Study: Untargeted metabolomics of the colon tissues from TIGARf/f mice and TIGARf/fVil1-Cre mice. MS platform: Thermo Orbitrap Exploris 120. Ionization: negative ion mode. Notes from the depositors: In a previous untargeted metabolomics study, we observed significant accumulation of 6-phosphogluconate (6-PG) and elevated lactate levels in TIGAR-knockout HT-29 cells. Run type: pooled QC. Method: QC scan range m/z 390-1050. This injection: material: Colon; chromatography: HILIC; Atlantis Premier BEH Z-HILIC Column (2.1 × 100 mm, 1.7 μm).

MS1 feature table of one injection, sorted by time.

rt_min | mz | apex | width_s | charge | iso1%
0.63 | 631.8093 | 1.2e4 | 4 | - | -
0.63 | 711.8155 | 1.1e4 | 4 | - | -
0.63 | 729.8265 | 1.1e4 | 4 | - | -
0.64 | 955.1877 | 3.0e4 | 10 | - | -
0.64 | 730.7644 | 2.7e4 | 47 | - | -
0.64 | 741.8093 | 2.1e4 | 4 | - | -
0.64 | 410.1611 | 1.7e4 | 9 | - | -
0.64 | 602.7931 | 1.5e4 | 4 | - | -
0.64 | 432.8376 | 1.5e4 | 3 | - | -
0.64 | 911.7638 | 1.5e4 | 3 | - | -
0.64 | 499.8752 | 1.4e4 | 3 | - | -
0.64 | 390.8530 | 1.2e4 | 3 | - | -
0.64 | 417.8719 | 3.5e4 | 6 | - | -
0.64 | 629.8116 | 3.4e4 | 6 | - | -
0.64 | 672.8049 | 2.7e4 | 6 | - | -
0.64 | 568.8794 | 2.6e4 | 5 | - | -
0.65 | 828.2263 | 5.6e4 | 5 | 1 | 43
0.65 | 870.2107 | 3.8e4 | 8 | 1 | 38
0.65 | 887.5593 | 2.2e4 | 6 | - | -
0.65 | 787.2317 | 2.1e4 | 4 | - | -
0.65 | 677.8178 | 1.8e4 | 50 | - | -
0.65 | 741.1599 | 1.7e4 | 5 | - | -
0.65 | 443.8688 | 1.6e4 | 14 | - | -
0.66 | 834.5262 | 5.3e4 | 4 | 1 | 68
0.66 | 913.2040 | 5.0e4 | 4 | 1 | 38
0.66 | 638.3546 | 3.6e4 | 5 | - | -
0.66 | 998.1825 | 2.6e4 | 14 | 1 | 71
0.66 | 886.1847 | 2.0e4 | 6 | - | -
0.66 | 513.2208 | 1.9e4 | 5 | - | -
0.66 | 971.1630 | 1.6e4 | 9 | - | -
0.66 | 570.3671 | 1.5e4 | 4 | - | -
0.66 | 881.5165 | 1.5e4 | 6 | - | -
0.66 | 663.3684 | 1.5e4 | 6 | - | -
0.66 | 923.2416 | 1.3e4 | 6 | - | -
0.66 | 511.3035 | 1.2e4 | 3 | - | -
0.67 | 554.4019 | 5.8e4 | 4 | - | -
0.67 | 581.3212 | 5.8e4 | 6 | - | -
0.67 | 728.1607 | 5.3e4 | 5 | - | -
0.67 | 809.2773 | 5.0e4 | 8 | - | -
0.67 | 727.2759 | 4.5e4 | 3 | - | -
0.67 | 435.2511 | 4.3e4 | 3 | 1 | 26
0.67 | 554.3910 | 4.2e4 | 4 | - | -
0.67 | 782.2589 | 4.1e4 | 4 | - | -
0.67 | 554.3009 | 4.0e4 | 6 | - | -
0.67 | 640.3282 | 3.9e4 | 4 | - | -
0.67 | 612.3045 | 3.7e4 | 3 | - | -
0.67 | 505.3126 | 3.7e4 | 3 | - | -
0.67 | 514.3242 | 3.5e4 | 3 | - | -
0.67 | 1049.6772 | 3.4e4 | 2 | - | -
0.67 | 804.3329 | 3.0e4 | 5 | - | -
0.67 | 979.2296 | 2.9e4 | 3 | - | -
0.67 | 694.3068 | 2.7e4 | 3 | 1 | 57
0.67 | 561.1797 | 2.5e4 | 4 | - | -
0.67 | 813.1379 | 2.5e4 | 5 | - | -
0.67 | 701.1415 | 2.2e4 | 7 | - | -
0.67 | 537.3576 | 2.2e4 | 4 | - | -
0.67 | 571.3374 | 2.0e4 | 5 | - | -
0.67 | 578.3165 | 2.0e4 | 4 | - | -
0.67 | 822.2754 | 1.9e4 | 4 | - | -
0.67 | 888.3065 | 1.8e4 | 6 | - | -
0.67 | 401.0870 | 1.8e4 | 3 | - | -
0.67 | 788.5423 | 1.8e4 | 8 | - | -
0.67 | 590.2320 | 1.8e4 | 3 | - | -
0.67 | 825.2544 | 1.7e4 | 7 | - | -
0.67 | 431.2171 | 1.7e4 | 5 | - | -
0.67 | 576.3298 | 1.6e4 | 3 | - | -
0.67 | 816.3297 | 1.5e4 | 6 | - | -
0.67 | 606.9217 | 1.4e4 | 4 | - | -
0.67 | 461.8540 | 1.3e4 | 47 | - | -
0.67 | 495.3279 | 1.1e4 | 10 | - | -
0.67 | 543.3053 | 1.1e4 | 8 | - | -
0.67 | 419.2385 | 1.1e4 | 11 | - | -
0.67 | 471.3107 | 5.2e4 | 4 | 1 | 30
0.67 | 558.2657 | 5.0e4 | 4 | - | -
0.67 | 833.5170 | 4.5e4 | 4 | - | -
0.67 | 492.2412 | 4.3e4 | 4 | - | -
0.67 | 535.3141 | 3.2e4 | 3 | - | -
0.67 | 740.4920 | 3.1e4 | 5 | - | -
0.67 | 660.3484 | 3.1e4 | 5 | 1 | 40
0.67 | 622.3335 | 2.8e4 | 6 | - | -
0.67 | 410.2385 | 2.7e4 | 5 | - | -
0.67 | 744.1339 | 2.6e4 | 3 | - | -
0.67 | 562.3345 | 2.3e4 | 4 | - | -
0.67 | 867.2380 | 2.2e4 | 3 | - | -
0.67 | 612.2595 | 2.1e4 | 4 | - | -
0.67 | 502.2922 | 2.0e4 | 5 | - | -
0.67 | 566.3418 | 1.8e4 | 3 | - | -
0.67 | 697.2382 | 1.8e4 | 2 | - | -
0.67 | 698.1667 | 1.7e4 | 6 | - | -
0.67 | 396.1456 | 1.2e4 | 12 | - | -
0.68 | 466.2933 | 5.3e4 | 6 | 1 | 33
0.68 | 466.3293 | 3.9e4 | 6 | - | -
0.68 | 561.2396 | 3.4e4 | 5 | - | -
0.68 | 521.2602 | 2.6e4 | 4 | - | -
0.68 | 518.2857 | 2.5e4 | 6 | - | -
0.68 | 495.2715 | 2.4e4 | 5 | - | -
0.69 | 524.2777 | 5.3e4 | 6 | 1 | 37
0.69 | 886.6159 | 4.4e4 | 3 | 1 | 51
0.69 | 560.2971 | 2.9e4 | 7 | - | -
0.69 | 646.2170 | 2.4e4 | 3 | - | -
0.69 | 413.2664 | 2.2e4 | 3 | - | -
0.69 | 460.2824 | 2.1e4 | 6 | - | -
0.69 | 722.2721 | 1.9e4 | 2 | - | -
0.69 | 735.2420 | 1.7e4 | 7 | - | -
0.69 | 643.2430 | 1.6e4 | 4 | - | -
0.69 | 534.2216 | 1.4e4 | 3 | - | -
0.69 | 479.9778 | 1.1e4 | 11 | - | -
0.70 | 405.2636 | 3.5e4 | 5 | - | -
0.70 | 563.2717 | 2.7e4 | 8 | - | -
0.70 | 473.3263 | 2.4e4 | 7 | - | -
0.70 | 644.3148 | 2.2e4 | 6 | - | -
0.70 | 449.2431 | 2.0e4 | 4 | - | -
0.70 | 728.2208 | 1.2e4 | 3 | - | -
0.71 | 637.2950 | 2.6e4 | 3 | - | -
0.71 | 559.2688 | 1.5e4 | 3 | - | -
0.71 | 647.2894 | 1.5e4 | 6 | - | -
0.71 | 725.2464 | 1.4e4 | 3 | - | -
0.71 | 585.2555 | 1.4e4 | 4 | - | -
0.71 | 509.2979 | 1.4e4 | 3 | - | -
0.71 | 477.8686 | 1.2e4 | 4 | - | -
0.71 | 711.8139 | 1.2e4 | 42 | - | -
0.71 | 501.2807 | 3.5e4 | 7 | - | -
0.71 | 650.2641 | 2.3e4 | 8 | - | -
0.71 | 616.2841 | 1.5e4 | 11 | - | -
0.71 | 733.2254 | 1.3e4 | 3 | - | -
0.71 | 619.2587 | 1.3e4 | 7 | - | -
0.71 | 905.1971 | 1.2e4 | 6 | - | -
0.72 | 537.2562 | 4.1e4 | 10 | - | -
0.73 | 826.7876 | 1.8e4 | 24 | - | -
0.73 | 622.2332 | 1.6e4 | 10 | - | -
0.74 | 792.1879 | 1.2e4 | 7 | - | -
0.74 | 620.8058 | 1.2e4 | 41 | - | -
0.75 | 534.2811 | 3.5e4 | 10 | - | -
0.75 | 476.2792 | 3.9e4 | 10 | - | -
0.75 | 707.2114 | 1.4e4 | 10 | - | -
0.76 | 438.2995 | 2.9e4 | 8 | - | -
0.76 | 570.3409 | 2.6e4 | 10 | - | -
0.76 | 504.8883 | 1.7e4 | 49 | - | -
0.78 | 450.2627 | 2.6e4 | 11 | - | -
0.78 | 496.3041 | 1.1e4 | 14 | - | -
0.83 | 571.8535 | 5.7e4 | 49 | - | -
0.83 | 842.7614 | 1.6e4 | 24 | - | -
0.87 | 773.7568 | 1.1e4 | 15 | - | -
0.88 | 757.7832 | 2.1e4 | 39 | - | -
0.89 | 735.7769 | 1.3e4 | 44 | - | -
0.89 | 666.7724 | 1.2e4 | 42 | - | -
0.89 | 656.8312 | 3.7e4 | 48 | - | -
0.89 | 815.7419 | 1.9e4 | 40 | - | -
0.89 | 565.9048 | 1.7e4 | 50 | - | -
0.89 | 716.7873 | 1.3e4 | 37 | - | -
0.89 | 663.7976 | 1.3e4 | 44 | - | -
0.90 | 927.7399 | 1.2e4 | 23 | - | -
0.90 | 857.7253 | 1.1e4 | 15 | - | -
0.91 | 459.8574 | 3.4e4 | 50 | - | -
0.91 | 432.8381 | 1.3e4 | 35 | - | -
0.92 | 859.7233 | 1.2e4 | 16 | - | -
0.92 | 647.7850 | 1.1e4 | 37 | - | -
0.93 | 544.8356 | 2.8e4 | 50 | - | -
0.93 | 541.8619 | 1.3e4 | 40 | - | -
0.93 | 645.7864 | 2.1e4 | 40 | - | -
0.93 | 900.7185 | 1.7e4 | 22 | - | -
0.93 | 626.8817 | 1.2e4 | 41 | - | -
0.94 | 626.8388 | 1.5e4 | 43 | - | -
0.95 | 884.7448 | 1.5e4 | 23 | - | -
0.96 | 556.8966 | 1.3e4 | 42 | - | -
0.96 | 863.7485 | 1.1e4 | 19 | - | -
0.96 | 647.8248 | 1.8e4 | 50 | - | -
0.96 | 985.6959 | 1.1e4 | 24 | - | -
0.98 | 638.9001 | 1.1e4 | 22 | - | -
0.98 | 1001.6700 | 1.1e4 | 15 | - | -
1.00 | 748.7769 | 1.3e4 | 44 | - | -
1.01 | 443.9232 | 1.7e4 | 49 | - | -
1.01 | 604.7909 | 1.1e4 | 37 | - | -
1.01 | 562.8461 | 1.5e4 | 31 | - | -
1.01 | 831.7150 | 1.3e4 | 8 | - | -
1.02 | 674.8432 | 1.8e4 | 43 | - | -
1.02 | 602.7945 | 1.6e4 | 38 | 1 | 49
1.02 | 705.7849 | 1.2e4 | 23 | - | -
1.02 | 732.8025 | 1.5e4 | 40 | - | -
1.02 | 441.8918 | 1.3e4 | 41 | - | -
1.02 | 759.8213 | 1.3e4 | 41 | - | -
1.02 | 796.7928 | 1.2e4 | 7 | - | -
1.02 | 902.7147 | 1.1e4 | 5 | - | -
1.03 | 653.8568 | 1.5e4 | 43 | - | -
1.03 | 475.8304 | 1.3e4 | 15 | - | -
1.03 | 708.7588 | 1.2e4 | 23 | - | -
1.03 | 942.7018 | 1.1e4 | 21 | - | -
1.03 | 438.9162 | 1.1e4 | 26 | - | -
1.03 | 711.8591 | 1.1e4 | 39 | - | -
1.04 | 799.7680 | 2.1e4 | 23 | - | -
1.04 | 921.7063 | 1.4e4 | 21 | - | -
1.04 | 958.6731 | 1.2e4 | 4 | - | -
1.04 | 405.2640 | 1.4e4 | 6 | 1 | 34
1.04 | 729.8270 | 1.3e4 | 43 | - | -
1.04 | 741.8094 | 2.5e4 | 37 | - | -
1.04 | 772.7497 | 1.6e4 | 10 | - | -
1.04 | 605.8401 | 1.6e4 | 42 | - | -
1.04 | 873.6989 | 1.3e4 | 16 | - | -
1.04 | 546.8320 | 1.3e4 | 36 | - | -
1.04 | 689.7686 | 1.1e4 | 40 | - | -
1.07 | 788.7224 | 1.6e4 | 25 | - | -
1.07 | 751.7512 | 1.2e4 | 43 | - | -
1.07 | 836.7286 | 1.2e4 | 24 | - | -
1.07 | 575.8458 | 1.1e4 | 41 | - | -
1.07 | 502.8495 | 2.3e4 | 49 | - | -
1.07 | 687.7727 | 1.7e4 | 35 | - | -
1.07 | 560.8079 | 1.5e4 | 38 | - | -
1.07 | 631.8101 | 1.4e4 | 40 | - | -
1.07 | 911.7662 | 1.2e4 | 9 | - | -
1.07 | 703.7457 | 1.2e4 | 37 | - | -
1.07 | 756.8461 | 1.1e4 | 41 | - | -
1.12 | 501.9137 | 1.7e4 | 43 | - | -
1.13 | 413.9612 | 1.8e4 | 44 | - | -
1.13 | 419.9103 | 1.4e4 | 43 | - | -
1.13 | 416.9357 | 1.7e4 | 43 | - | -
1.13 | 517.8875 | 1.2e4 | 27 | - | -
1.13 | 498.9393 | 1.5e4 | 29 | - | -
1.18 | 774.7458 | 1.1e4 | 39 | - | -
1.20 | 456.8840 | 1.5e4 | 43 | - | -
1.20 | 525.8730 | 1.3e4 | 42 | - | -
1.24 | 559.8714 | 1.5e4 | 42 | - | -
1.24 | 390.8531 | 1.3e4 | 45 | - | -
1.26 | 650.7987 | 1.5e4 | 40 | - | -
1.26 | 762.7949 | 1.4e4 | 10 | - | -
1.27 | 489.2830 | 1.6e4 | 7 | 1 | 36
1.30 | 546.2815 | 1.2e4 | 20 | - | -
1.31 | 586.8912 | 2.0e4 | 59 | - | -
1.32 | 453.9077 | 1.1e4 | 71 | - | -
1.33 | 525.3026 | 2.7e4 | 20 | - | -
1.33 | 602.8654 | 1.6e4 | 43 | - | -
1.34 | 657.8509 | 1.1e4 | 21 | - | -
1.34 | 522.2836 | 1.5e4 | 16 | 1 | 37
1.35 | 442.9483 | 1.2e4 | 42 | - | -
1.36 | 599.3202 | 5.3e4 | 20 | 1 | 35
1.38 | 597.3046 | 1.5e4 | 15 | - | -
1.39 | 686.9567 | 1.1e4 | 4 | - | -
1.39 | 596.0312 | 2.5e4 | 3 | 1 | 23
1.39 | 511.0532 | 2.5e4 | 2 | 1 | 25
1.39 | 599.0054 | 2.5e4 | 2 | - | -
1.39 | 434.9990 | 2.3e4 | 2 | - | -
1.39 | 405.0054 | 2.0e4 | 2 | - | -
1.39 | 447.9985 | 1.3e4 | 2 | - | -
1.39 | 683.9828 | 1.3e4 | 3 | - | -
1.39 | 514.0279 | 3.2e4 | 2 | 1 | 18
1.39 | 619.2887 | 2.7e4 | 16 | - | -
1.39 | 517.0021 | 2.6e4 | 2 | - | -
1.39 | 593.0565 | 2.1e4 | 3 | 1 | 21
1.39 | 678.0336 | 1.7e4 | 2 | - | -
1.39 | 601.9793 | 1.5e4 | 3 | - | -
1.39 | 681.0077 | 1.5e4 | 2 | - | -
1.39 | 509.1139 | 1.2e4 | 2 | - | -
1.39 | 413.0172 | 1.2e4 | 2 | - | -
1.39 | 407.9804 | 1.8e4 | 2 | - | -
1.41 | 401.0829 | 2.2e4 | 2 | - | -
1.41 | 505.0676 | 1.4e4 | 2 | - | -
1.41 | 483.0855 | 1.2e4 | 2 | - | -
1.41 | 508.0424 | 1.1e4 | 2 | - | -
1.41 | 423.0642 | 1.1e4 | 2 | - | -
1.41 | 411.9454 | 4.4e4 | 2 | - | -
1.41 | 421.9928 | 2.9e4 | 2 | - | -
1.41 | 503.9963 | 2.2e4 | 2 | - | -
1.41 | 501.0216 | 1.7e4 | 2 | - | -
1.41 | 493.9490 | 1.7e4 | 3 | - | -
1.41 | 496.9233 | 1.5e4 | 2 | - | -
1.41 | 485.0244 | 1.2e4 | 3 | - | -
1.41 | 588.9766 | 1.2e4 | 2 | - | -
1.42 | 490.9741 | 1.5e4 | 2 | - | -
1.42 | 575.9527 | 1.3e4 | 3 | - | -
1.42 | 572.9780 | 1.3e4 | 2 | - | -
1.42 | 403.0219 | 1.2e4 | 3 | - | -
1.42 | 487.9997 | 1.2e4 | 3 | - | -
1.42 | 397.0050 | 1.1e4 | 2 | - | -
1.45 | 440.9485 | 2.7e4 | 82 | - | -
1.45 | 440.8945 | 2.2e4 | 34 | - | -
1.45 | 525.9273 | 1.4e4 | 31 | - | -
1.47 | 572.2183 | 1.2e4 | 4 | - | -
1.48 | 571.2887 | 3.3e4 | 14 | - | -
1.48 | 473.1447 | 1.3e4 | 5 | - | -
1.48 | 657.8498 | 1.1e4 | 31 | - | -
1.54 | 623.9067 | 1.1e4 | 24 | - | -
1.56 | 626.8812 | 1.2e4 | 23 | - | -
1.58 | 684.8696 | 1.7e4 | 23 | - | -
1.58 | 726.8526 | 1.4e4 | 23 | - | -
1.58 | 583.9166 | 2.0e4 | 24 | - | -
1.58 | 668.8945 | 1.9e4 | 26 | - | -
1.58 | 562.9307 | 1.4e4 | 23 | - | -
1.59 | 398.9235 | 4.4e4 | 65 | - | -
1.59 | 480.9267 | 2.1e4 | 21 | - | -
1.59 | 477.9530 | 1.8e4 | 55 | - | -
1.59 | 900.7178 | 1.1e4 | 3 | - | -
1.59 | 842.7621 | 1.1e4 | 3 | - | -
1.59 | 483.9011 | 2.5e4 | 14 | - | -
1.59 | 599.8908 | 1.7e4 | 24 | - | -
1.59 | 644.8489 | 1.7e4 | 22 | - | -
1.59 | 687.8439 | 1.5e4 | 17 | - | -
1.59 | 826.7890 | 1.1e4 | 2 | - | -
1.60 | 690.8176 | 1.5e4 | 4 | - | -
1.60 | 395.9491 | 3.2e4 | 32 | - | -
1.60 | 671.8689 | 1.8e4 | 21 | - | -
1.60 | 753.8718 | 1.2e4 | 19 | - | -
1.62 | 522.8984 | 2.1e4 | 80 | - | -
1.62 | 641.8744 | 1.6e4 | 23 | - | -
1.62 | 556.8959 | 1.1e4 | 21 | - | -
1.65 | 535.9102 | 1.2e4 | 25 | - | -
1.69 | 665.9202 | 2.0e4 | 31 | - | -
1.69 | 723.8782 | 1.2e4 | 24 | - | -
1.73 | 607.9291 | 1.1e4 | 33 | - | -
1.75 | 750.8976 | 1.2e4 | 25 | - | -
1.79 | 559.9562 | 1.5e4 | 30 | - | -
1.80 | 644.9335 | 1.1e4 | 24 | - | -
1.88 | 686.9039 | 1.2e4 | 29 | - | -
1.91 | 417.1185 | 2.7e4 | 4 | 1 | 22
1.97 | 516.0578 | 2.9e4 | 3 | 1 | 15
1.97 | 601.0351 | 2.6e4 | 3 | 1 | 23
1.97 | 611.0613 | 1.9e4 | 3 | - | -
1.97 | 437.0283 | 1.9e4 | 3 | - | -
1.97 | 557.1362 | 1.9e4 | 2 | - | -
1.97 | 693.0624 | 1.8e4 | 3 | - | -
1.97 | 604.0097 | 1.6e4 | 3 | - | -
1.97 | 614.0347 | 1.5e4 | 3 | - | -
1.97 | 522.0060 | 1.4e4 | 3 | - | -
1.97 | 686.0125 | 1.4e4 | 3 | - | -
1.97 | 425.0621 | 1.3e4 | 3 | - | -
1.97 | 775.0650 | 1.3e4 | 3 | - | -
1.97 | 778.0385 | 1.2e4 | 3 | - | -
1.97 | 589.0687 | 1.2e4 | 3 | - | -
1.97 | 574.0167 | 1.2e4 | 2 | - | -
1.97 | 724.1169 | 1.1e4 | 2 | - | -
1.97 | 620.0424 | 1.1e4 | 2 | - | -
1.97 | 699.0124 | 1.1e4 | 3 | - | -
1.97 | 598.0607 | 4.8e4 | 3 | 1 | 16
1.97 | 677.0890 | 4.5e4 | 3 | 1 | 25
1.97 | 431.0797 | 4.0e4 | 3 | 1 | 15
1.97 | 680.0634 | 3.5e4 | 3 | 1 | 23
1.97 | 759.0916 | 2.5e4 | 3 | 1 | 24
1.97 | 683.0383 | 2.5e4 | 3 | 1 | 19
1.97 | 535.0643 | 2.5e4 | 3 | - | -
1.97 | 762.0662 | 2.3e4 | 3 | 1 | 22
1.97 | 639.1391 | 2.2e4 | 2 | - | -
1.97 | 755.4129 | 2.0e4 | 6 | 1 | 44
1.97 | 721.1425 | 1.8e4 | 2 | - | -
1.97 | 538.0392 | 1.8e4 | 3 | - | -
1.97 | 765.0401 | 1.6e4 | 3 | - | -
1.97 | 696.0364 | 1.5e4 | 3 | - | -
1.97 | 453.0611 | 1.5e4 | 2 | - | -
1.97 | 617.0671 | 1.5e4 | 3 | - | -
1.97 | 841.0942 | 1.2e4 | 2 | - | -
1.97 | 671.0721 | 1.2e4 | 3 | - | -
1.97 | 803.1448 | 1.1e4 | 2 | - | -
1.97 | 456.0355 | 1.1e4 | 2 | - | -
1.97 | 529.0583 | 1.1e4 | 3 | - | -
1.98 | 519.0318 | 1.8e4 | 3 | - | -
1.98 | 676.3837 | 1.1e4 | 6 | - | -
2.02 | 738.9326 | 1.2e4 | 18 | - | -
2.03 | 604.9020 | 1.6e4 | 60 | - | -
2.03 | 616.9095 | 1.1e4 | 36 | - | -
2.04 | 653.9520 | 1.3e4 | 29 | - | -
2.04 | 468.9618 | 2.0e4 | 32 | - | -
2.05 | 641.9586 | 1.5e4 | 37 | - | -
2.05 | 524.2433 | 3.4e4 | 5 | 1 | 27
2.05 | 450.0089 | 1.4e4 | 57 | - | -
2.06 | 747.9232 | 1.4e4 | 26 | - | -
2.06 | 826.9502 | 1.2e4 | 25 | - | -
2.07 | 465.9862 | 3.2e4 | 60 | - | -
2.09 | 681.8947 | 1.7e4 | 26 | - | -
2.10 | 565.9626 | 1.4e4 | 31 | - | -
2.10 | 620.9311 | 1.3e4 | 58 | - | -
2.12 | 556.9813 | 2.4e4 | 70 | - | -
2.12 | 484.9571 | 1.6e4 | 49 | - | -
2.12 | 483.9592 | 2.0e4 | 57 | - | -
2.12 | 735.9549 | 1.8e4 | 21 | 1 | 34
2.13 | 702.8793 | 1.2e4 | 19 | - | -
2.13 | 572.9547 | 1.2e4 | 57 | - | -
2.13 | 638.9836 | 2.1e4 | 56 | - | -
2.15 | 656.9271 | 1.1e4 | 27 | - | -
2.17 | 492.0834 | 1.2e4 | 3 | - | -
2.19 | 702.9315 | 1.2e4 | 48 | - | -
2.21 | 604.9547 | 1.8e4 | 32 | - | -
2.21 | 686.9573 | 1.2e4 | 21 | - | -
2.23 | 474.9782 | 2.3e4 | 76 | - | -
2.23 | 447.0341 | 2.1e4 | 57 | - | -
2.23 | 650.9780 | 1.7e4 | 49 | - | -
2.23 | 629.9922 | 1.7e4 | 48 | - | -
2.23 | 569.9804 | 2.2e4 | 49 | - | -
2.23 | 547.9896 | 2.1e4 | 56 | - | -
2.24 | 463.0117 | 5.7e4 | 58 | - | -
2.24 | 671.9255 | 1.1e4 | 31 | - | -
2.24 | 545.0150 | 3.3e4 | 54 | - | -
2.24 | 741.9737 | 2.5e4 | 48 | 1 | 23
2.24 | 522.9525 | 2.4e4 | 81 | - | -
2.24 | 678.9200 | 2.1e4 | 29 | - | -
2.24 | 760.9233 | 1.9e4 | 25 | - | -
2.24 | 763.8986 | 1.3e4 | 21 | - | -
2.24 | 842.9255 | 1.1e4 | 22 | - | -
2.24 | 662.9456 | 2.6e4 | 29 | - | -
2.24 | 568.9767 | 1.3e4 | 13 | - | -
2.24 | 571.9504 | 1.1e4 | 10 | - | -
2.25 | 410.9866 | 4.5e4 | 48 | 1 | 13
2.25 | 590.9671 | 2.2e4 | 48 | - | -
2.25 | 744.9480 | 1.8e4 | 30 | - | -
